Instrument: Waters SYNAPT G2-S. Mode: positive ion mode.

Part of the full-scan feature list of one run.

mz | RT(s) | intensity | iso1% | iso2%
1107.663 | 357 | 5.8e3 | - | -
1175.450 | 357 | 5.6e3 | 117 | -
983.902 | 357 | 5.5e3 | - | -
1176.767 | 357 | 5.3e3 | - | -
1037.960 | 357 | 4.9e3 | - | -
1059.072 | 357 | 4.7e3 | - | -
1109.903 | 357 | 4.2e3 | - | -
1166.087 | 358 | 7.3e3 | 101 | -
1192.582 | 358 | 5.2e3 | - | -
1182.151 | 360 | 7.1e3 | - | -
1182.333 | 360 | 3.2e3 | - | -
1181.396 | 361 | 7.1e3 | 224 | -
1050.799 | 361 | 7.0e3 | - | -
1050.409 | 361 | 6.9e3 | 124 | -
1112.670 | 361 | 5.7e3 | - | -
995.283 | 361 | 5.2e3 | - | -
1050.352 | 361 | 5.2e3 | 103 | -
1182.214 | 361 | 5.1e3 | - | -
1050.909 | 361 | 4.9e3 | - | -
995.546 | 361 | 4.1e3 | - | -
995.493 | 361 | 4.1e3 | - | -
1182.281 | 361 | 3.5e3 | - | -
1050.968 | 361 | 2.5e3 | - | -
995.389 | 363 | 6.1e3 | - | -
995.648 | 363 | 2.6e3 | - | -
1060.233 | 364 | 8.1e3 | - | -
1037.002 | 364 | 7.7e3 | - | -
995.229 | 365 | 4.2e3 | - | -
985.594 | 366 | 4.0e3 | - | -
936.563 | 366 | 2.2e3 | - | -
1097.370 | 366 | 2.0e3 | - | -
984.489 | 367 | 1.0e3 | - | -
1169.011 | 368 | 1.7e3 | - | -
1192.956 | 368 | 1.6e3 | - | -
1101.255 | 369 | 4.8e3 | - | -
1169.252 | 369 | 2.7e3 | - | -
1050.791 | 370 | 6.8e3 | - | -
1169.223 | 370 | 1.8e3 | - | -
984.648 | 370 | 1.4e3 | - | -
1170.020 | 371 | 3.1e3 | - | -
